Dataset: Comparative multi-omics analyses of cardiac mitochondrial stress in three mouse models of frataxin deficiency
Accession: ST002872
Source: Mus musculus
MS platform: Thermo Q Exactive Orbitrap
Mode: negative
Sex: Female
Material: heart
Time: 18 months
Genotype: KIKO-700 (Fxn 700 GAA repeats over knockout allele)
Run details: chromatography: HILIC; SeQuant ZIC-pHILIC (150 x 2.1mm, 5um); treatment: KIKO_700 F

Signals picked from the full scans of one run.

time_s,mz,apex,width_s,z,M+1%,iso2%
349,146.028,1.8e4,12,-,-,-
349,143.054,1.7e4,32,-,-,-
349,177.048,1.5e4,16,-,-,-
349,208.119,1.4e4,8,-,-,-
349,209.056,1.3e4,53,-,-,-
349,268.140,1.2e4,8,-,-,-
351,176.038,7.6e4,16,-,-,-
351,112.047,2.5e4,25,-,-,-
351,256.996,2.5e4,26,-,-,-
351,112.055,2.2e4,27,-,-,-
351,141.011,1.8e4,17,-,-,-
351,132.038,1.5e4,36,-,-,-
351,183.041,1.4e4,21,-,-,-
351,441.017,1.4e4,17,-,-,-
352,177.032,2.4e4,155,-,-,-
352,128.030,2.2e4,134,-,-,-
352,151.008,1.4e4,8,-,-,-
352,177.034,1.3e4,10,-,-,-
353,149.988,6.0e4,70,-,-,-
353,181.009,4.5e4,42,-,-,-
353,109.000,3.3e4,33,-,-,-
353,146.010,2.8e4,75,-,-,-
353,112.988,2.2e4,37,-,-,-
353,340.987,1.7e4,23,-,-,-
353,205.025,1.5e4,33,-,-,-
353,163.999,1.4e4,49,-,-,-
353,170.833,1.3e4,18,-,-,-
354,87.045,8.6e4,19,-,-,-
354,128.031,2.0e4,9,-,-,-
354,154.037,1.3e4,14,-,-,-
356,114.936,8.1e4,152,-,-,-
356,153.055,1.5e4,105,-,-,-
356,189.040,1.3e4,14,-,-,-
356,203.029,1.3e4,21,-,-,-
357,128.040,2.0e4,26,-,-,-
357,177.048,1.7e4,10,-,-,-
357,162.982,1.3e4,13,-,-,-
358,109.008,3.6e4,92,-,-,-
360,188.035,1.6e4,98,-,-,-
360,135.895,1.5e4,25,-,-,-
360,191.010,1.4e4,22,-,-,-
361,148.061,1.0e5,29,-,-,-
361,190.072,2.1e4,15,-,-,-
361,251.078,1.8e4,14,-,-,-
362,483.054,2.1e4,14,-,-,-
362,144.103,2.0e4,14,-,-,-
362,172.134,2.0e4,13,-,-,-
363,158.118,3.0e4,14,-,-,-
363,378.061,2.9e4,13,-,-,-
363,216.124,2.5e4,15,-,-,-
363,125.900,2.4e4,22,-,-,-
363,303.018,2.1e4,14,-,-,-
363,276.145,1.7e4,17,-,-,-
363,345.030,1.6e4,18,-,-,-
363,114.030,1.5e4,28,-,-,-
363,97.041,1.5e4,35,-,-,-
363,213.067,1.5e4,14,-,-,-
363,135.056,1.3e4,21,-,-,-
363,204.124,1.3e4,6,-,-,-
365,133.992,1.2e5,15,-,-,-
365,385.073,3.3e4,15,-,-,-
365,347.047,2.4e4,15,-,-,-
365,232.046,1.6e4,126,-,-,-
365,344.073,1.6e4,16,-,-,-
365,306.039,1.4e4,14,-,-,-
365,131.054,1.4e4,32,-,-,-
365,152.071,1.3e4,32,-,-,-
365,163.061,1.3e4,27,-,-,-
366,407.068,6.5e4,16,-,-,-
366,200.056,6.0e4,18,-,-,-
366,301.021,5.9e4,15,-,-,-
366,401.051,4.3e4,15,-,-,-
366,289.067,4.1e4,16,-,-,-
366,328.039,4.0e4,15,-,-,-
366,244.059,3.5e4,15,-,-,-
366,509.113,2.6e4,9,-,-,-
366,407.055,2.5e4,18,-,-,-
366,341.039,2.1e4,15,-,-,-
366,185.118,1.9e4,94,-,-,-
366,591.116,1.7e4,8,-,-,-
366,385.086,1.5e4,9,-,-,-
366,505.036,1.5e4,11,-,-,-
366,193.062,1.4e4,16,-,-,-
367,487.131,7.2e4,10,1,25,-
367,180.033,4.4e4,14,-,-,-
367,147.066,2.5e4,27,-,-,-
367,383.023,2.2e4,18,-,-,-
367,264.145,1.7e4,16,-,-,-
367,410.042,1.7e4,11,-,-,-
367,138.039,1.6e4,61,-,-,-
367,119.976,1.4e4,22,-,-,-
367,199.097,1.3e4,10,-,-,-
369,149.989,6.2e4,30,-,-,-
369,228.051,2.3e4,25,-,-,-
369,128.039,2.1e4,42,-,-,-
369,149.947,1.8e4,29,-,-,-
369,177.048,1.7e4,18,-,-,-
369,280.036,1.6e4,13,-,-,-
370,144.038,1.5e4,43,-,-,-
370,147.946,1.4e4,35,-,-,-
370,82.030,1.3e4,10,-,-,-
370,185.154,1.2e4,24,-,-,-
371,150.001,8.0e4,106,-,-,-
371,299.161,3.2e4,14,-,-,-
371,177.023,1.9e4,13,-,-,-
371,109.034,1.6e4,89,-,-,-
371,456.072,1.4e4,13,-,-,-
371,145.025,1.4e4,16,-,-,-
371,124.015,1.4e4,10,-,-,-
372,146.908,5.9e4,28,-,-,-
372,138.031,4.1e4,55,-,-,-
372,168.066,3.4e4,25,-,-,-
372,148.906,3.0e4,27,-,-,-
372,273.145,1.9e4,13,-,-,-
372,128.018,1.4e4,16,-,-,-
372,175.051,1.4e4,37,-,-,-
374,213.124,1.0e5,15,1,15,-
374,263.116,5.1e4,11,-,-,-
374,195.087,2.7e4,14,-,-,-
374,197.045,1.5e4,6,-,-,-
374,265.114,1.4e4,10,-,-,-
374,290.136,1.3e4,8,-,-,-
375,138.056,3.7e4,28,-,-,-
375,135.024,2.9e4,13,-,-,-
375,245.077,2.6e4,13,-,-,-
375,141.011,1.8e4,19,-,-,-
375,191.010,1.4e4,8,-,-,-
376,159.041,1.6e4,19,-,-,-
377,379.100,9.5e4,10,1,15,-
377,186.040,1.4e4,11,-,-,-
379,125.047,2.2e4,23,-,-,-
379,133.041,1.4e4,42,-,-,-
379,126.970,1.3e4,74,-,-,-
380,302.011,3.3e4,18,-,-,-
380,177.047,1.7e4,20,-,-,-
380,112.055,1.3e4,15,-,-,-
381,202.108,1.0e5,13,-,-,-
381,135.025,8.7e4,9,-,-,-
381,135.073,3.3e4,18,-,-,-
381,268.976,2.3e4,16,-,-,-
381,299.024,1.5e4,11,-,-,-
381,199.097,1.4e4,10,-,-,-
381,402.128,1.3e4,11,-,-,-
381,76.012,1.3e4,74,-,-,-
382,157.013,3.4e4,19,-,-,-
382,309.025,3.1e4,14,-,-,-
382,194.049,2.2e4,11,-,-,-
382,350.979,2.1e4,18,-,-,-
382,92.025,1.9e4,16,-,-,-
382,114.002,1.8e4,144,-,-,-
382,252.945,1.4e4,14,-,-,-
382,346.119,1.3e4,14,-,-,-
384,277.043,7.2e4,15,-,-,-
384,435.063,2.5e4,10,-,-,-
384,250.948,2.3e4,14,-,-,-
384,198.027,2.0e4,13,-,-,-
384,234.956,1.3e4,6,-,-,-
384,376.026,1.3e4,8,-,-,-
385,173.005,7.8e4,13,-,-,-
385,351.010,3.2e4,14,-,-,-
385,182.009,2.9e4,105,-,-,-
385,221.012,2.6e4,16,-,-,-
385,271.070,2.2e4,9,-,-,-
385,232.999,2.2e4,19,-,-,-
385,183.006,2.1e4,19,-,-,-
385,533.075,2.0e4,5,-,-,-
385,208.061,1.9e4,271,-,-,-
385,294.048,1.6e4,8,-,-,-
385,145.041,1.6e4,94,-,-,-
385,435.031,1.6e4,18,-,-,-
386,375.054,1.4e5,13,1,12,-
386,293.020,1.3e5,18,1,11,-
386,359.046,8.5e4,18,1,22,17
386,194.987,7.7e4,19,-,-,-
386,321.019,6.1e4,18,-,-,-
386,451.041,5.8e4,13,-,-,-
386,369.037,5.1e4,13,-,-,-
386,134.989,3.1e4,10,-,-,-
386,381.027,3.0e4,18,-,-,-
386,533.044,3.0e4,15,-,-,-
386,397.036,2.6e4,13,-,-,-
386,276.990,1.7e4,18,-,-,-
386,609.060,1.5e4,6,-,-,-
386,184.938,1.3e4,14,-,-,-
387,217.021,6.6e4,18,-,-,-
387,274.993,5.6e4,20,-,-,-
387,457.058,2.5e4,13,-,-,-
389,136.891,6.6e4,28,-,-,-
389,110.001,3.5e4,105,-,-,-
389,117.075,1.6e4,18,-,-,-
389,239.016,1.5e4,10,-,-,-
390,299.037,1.5e5,22,1,11,-
390,375.023,9.0e4,19,-,-,-
390,190.072,4.4e4,14,-,-,-
390,397.005,3.2e4,17,-,-,-
390,335.001,2.1e4,15,-,-,-
390,315.002,1.8e4,13,-,-,-
390,457.026,1.3e4,9,-,-,-
391,167.021,2.0e4,56,-,-,-
391,304.063,1.9e4,28,-,-,-
391,296.974,1.9e4,13,-,-,-
391,108.974,1.7e4,56,-,-,-
391,107.956,1.3e4,33,-,-,-
393,236.005,1.6e5,52,-,-,-
393,98.967,7.5e4,20,-,-,-
393,100.961,5.0e4,152,-,-,-
393,109.000,4.1e4,50,-,-,-
393,119.030,2.2e4,93,-,-,-
393,132.900,1.5e4,13,-,-,-
393,286.104,1.4e4,8,-,-,-
393,168.989,1.3e4,10,-,-,-
393,216.087,1.3e4,18,-,-,-
394,135.895,2.2e4,33,-,-,-
395,109.001,2.7e4,18,-,-,-
395,132.868,2.0e4,17,-,-,-
395,163.051,1.9e4,144,-,-,-
396,283.028,1.2e5,24,1,14,17
396,181.009,5.9e4,23,-,-,-
396,365.031,5.2e4,18,-,-,-
396,359.014,5.0e4,22,-,-,-
396,274.962,2.8e4,18,-,-,-
396,441.017,2.8e4,19,-,-,-
396,226.083,2.5e4,13,-,-,-
396,463.012,2.3e4,18,-,-,-
396,338.998,2.0e4,16,-,-,-
396,447.034,1.8e4,14,-,-,-
396,456.995,1.7e4,13,-,-,-
396,523.020,1.3e4,6,-,-,-
398,116.972,1.0e5,32,-,-,-
398,204.034,5.0e4,16,1,21,-
398,204.066,4.0e4,16,-,-,-
398,168.836,1.9e4,18,-,-,-
398,172.830,1.9e4,17,-,-,-
398,124.015,1.7e4,32,-,-,-
398,258.984,1.6e4,15,-,-,-
398,272.125,1.5e4,10,-,-,-
398,92.928,1.5e4,26,-,-,-
399,381.009,5.9e4,21,-,-,-
399,305.023,2.7e4,26,-,-,-
399,162.023,1.9e4,17,-,-,-
399,356.964,1.9e4,12,-,-,-
399,204.970,1.7e4,18,-,-,-
399,244.985,1.3e4,34,-,-,-
400,143.991,7.5e4,33,-,-,-
400,132.982,4.4e4,28,-,-,-
400,256.996,3.1e4,23,-,-,-
400,374.992,2.9e4,26,-,-,-
400,246.981,2.9e4,19,-,-,-
400,231.045,2.5e4,14,-,-,-
400,236.992,1.9e4,23,-,-,-
400,263.012,1.9e4,21,-,-,-
400,117.075,1.3e4,8,-,-,-
400,228.064,1.3e4,9,-,-,-
402,229.048,7.4e4,14,-,-,-
402,118.969,3.6e4,33,-,-,-
402,204.000,2.0e4,21,-,-,-
402,96.987,2.0e4,146,-,-,-
402,164.063,1.9e4,9,-,-,-
402,150.948,1.6e4,17,-,-,-
402,175.051,1.5e4,26,-,-,-
402,335.121,1.4e4,6,-,-,-
403,193.071,7.9e4,15,-,-,-
403,128.040,2.1e4,53,-,-,-
403,178.978,1.7e4,31,-,-,-
403,177.048,1.6e4,23,-,-,-
403,112.055,1.4e4,14,-,-,-
403,173.118,1.3e4,9,-,-,-
404,99.006,1.0e5,37,-,-,-
404,301.980,2.0e4,17,-,-,-
404,133.041,1.5e4,28,-,-,-
405,223.020,8.2e4,26,-,-,-
405,306.083,5.4e4,14,1,22,-
405,404.063,3.8e4,13,-,-,-
405,388.086,2.9e4,14,-,-,-
405,222.030,2.5e4,14,-,-,-
405,166.993,1.4e4,29,-,-,-
407,246.074,1.1e5,14,1,14,-
407,254.015,4.4e4,17,-,-,-
407,170.833,3.4e4,21,-,-,-
407,486.066,2.1e4,10,-,-,-
407,125.900,2.1e4,37,-,-,-
407,162.077,1.9e4,95,-,-,-
407,122.072,1.8e4,12,-,-,-
407,197.057,1.6e4,95,-,-,-
407,470.089,1.6e4,8,-,-,-
407,320.171,1.3e4,12,-,-,-
408,147.045,8.0e4,15,-,-,-
408,149.988,5.4e4,38,-,-,-
408,149.988,4.6e4,78,-,-,-
408,104.043,3.8e4,18,-,-,-
408,101.981,1.7e4,26,-,-,-
409,322.060,5.2e4,14,-,-,-
409,269.026,1.4e4,10,-,-,-
411,249.049,5.5e4,15,-,-,-
411,157.062,1.7e4,149,-,-,-
412,293.066,1.4e4,8,-,-,-
412,83.014,1.3e4,10,-,-,-
413,201.088,5.3e4,13,-,-,-
413,103.004,3.9e4,19,-,-,-
413,242.007,2.1e4,28,-,-,-
413,186.077,1.7e4,15,-,-,-
413,241.035,1.4e4,53,-,-,-
414,163.018,5.7e4,14,-,-,-
414,125.900,3.2e4,32,-,-,-
414,202.018,2.8e4,23,-,-,-
414,302.135,2.3e4,14,-,-,-
414,257.089,2.0e4,11,-,-,-
414,141.011,1.9e4,32,-,-,-
414,132.868,1.5e4,15,-,-,-
414,144.038,1.4e4,31,-,-,-
414,429.050,1.4e4,26,-,-,-
416,420.118,3.5e4,15,-,-,-
416,404.141,2.1e4,16,-,-,-
416,142.996,2.1e4,31,-,-,-
416,284.111,1.9e4,14,-,-,-
416,549.227,1.4e4,5,-,-,-
417,130.082,5.5e4,6,-,-,-
417,338.088,4.0e4,8,-,-,-
417,465.244,2.7e4,10,-,-,-
417,130.080,2.5e4,13,-,-,-
417,547.248,2.4e4,11,-,-,-
417,145.062,2.3e4,24,-,-,-
417,320.088,1.6e4,14,-,-,-
417,144.981,1.5e4,53,-,-,-
417,177.048,1.5e4,10,-,-,-
417,752.341,1.4e4,6,-,-,-
417,152.071,1.3e4,38,-,-,-
417,118.030,1.2e4,20,-,-,-
418,344.132,7.6e4,18,-,-,-
418,137.986,6.6e4,20,-,-,-
418,154.037,2.8e4,16,-,-,-
418,137.010,2.5e4,99,-,-,-
418,94.981,2.3e4,20,-,-,-
418,188.093,2.1e4,16,-,-,-
418,136.007,1.7e4,10,-,-,-
418,143.054,1.6e4,66,-,-,-
418,122.072,1.4e4,11,-,-,-
418,185.022,1.4e4,8,-,-,-
418,191.010,1.3e4,41,-,-,-
418,132.038,1.3e4,52,-,-,-
419,169.098,1.1e5,13,-,-,-
419,325.107,9.7e4,11,-,-,-
419,213.124,8.3e4,16,-,-,-
419,208.028,3.1e4,11,-,-,-
419,668.360,3.1e4,9,-,-,-
419,304.103,2.6e4,5,-,-,-
419,134.074,2.2e4,12,-,-,-
419,220.119,2.0e4,6,-,-,-
419,114.030,1.8e4,77,-,-,-
419,187.061,1.5e4,20,-,-,-
419,117.075,1.5e4,20,-,-,-
419,175.061,1.4e4,18,-,-,-
419,370.079,1.4e4,8,-,-,-
419,190.018,1.4e4,9,-,-,-
419,188.046,1.4e4,12,-,-,-
421,212.090,1.3e5,14,1,10,-
421,218.139,1.2e5,15,1,14,-
421,160.061,1.0e5,11,-,-,-
421,288.076,6.5e4,12,-,-,-
421,110.976,6.3e4,19,-,-,-
421,670.340,2.7e4,8,-,-,-
421,88.012,2.3e4,16,-,-,-
421,128.040,2.0e4,21,-,-,-
421,215.065,1.6e4,9,-,-,-
421,226.075,1.5e4,5,-,-,-
421,273.182,1.4e4,6,-,-,-
422,184.098,1.2e5,9,-,-,-
422,138.031,4.5e4,46,-,-,-
422,272.099,4.0e4,15,-,-,-
422,151.008,2.2e4,39,-,-,-
422,123.045,2.0e4,150,-,-,-
422,111.028,1.7e4,73,-,-,-
422,185.012,1.6e4,5,-,-,-
422,206.046,1.5e4,37,-,-,-
422,239.067,1.3e4,15,-,-,-
422,242.070,1.3e4,10,-,-,-
423,164.994,2.8e4,65,-,-,-
423,191.046,1.6e4,48,-,-,-
423,168.033,1.5e4,9,-,-,-
423,127.999,1.4e4,10,-,-,-
423,154.034,1.4e4,11,-,-,-
423,151.008,1.4e4,9,-,-,-
423,333.203,1.3e4,6,-,-,-
424,239.140,3.2e4,36,-,-,-
424,673.304,2.0e4,5,-,-,-
424,97.029,1.7e4,103,-,-,-
426,470.189,1.3e5,9,1,20,-
426,552.192,4.9e4,9,1,28,-
426,190.051,2.3e4,54,-,-,-
426,187.010,1.9e4,90,-,-,-
426,152.002,1.6e4,24,-,-,-
426,175.051,1.5e4,16,-,-,-
427,154.025,4.2e4,126,-,-,-
427,307.105,3.0e4,7,-,-,-
427,183.041,1.4e4,14,-,-,-
427,462.191,1.3e4,12,-,-,-
427,209.056,1.3e4,22,-,-,-
427,119.031,1.2e4,6,-,-,-
428,738.269,4.5e4,7,-,-,-
428,303.081,3.3e4,20,-,-,-
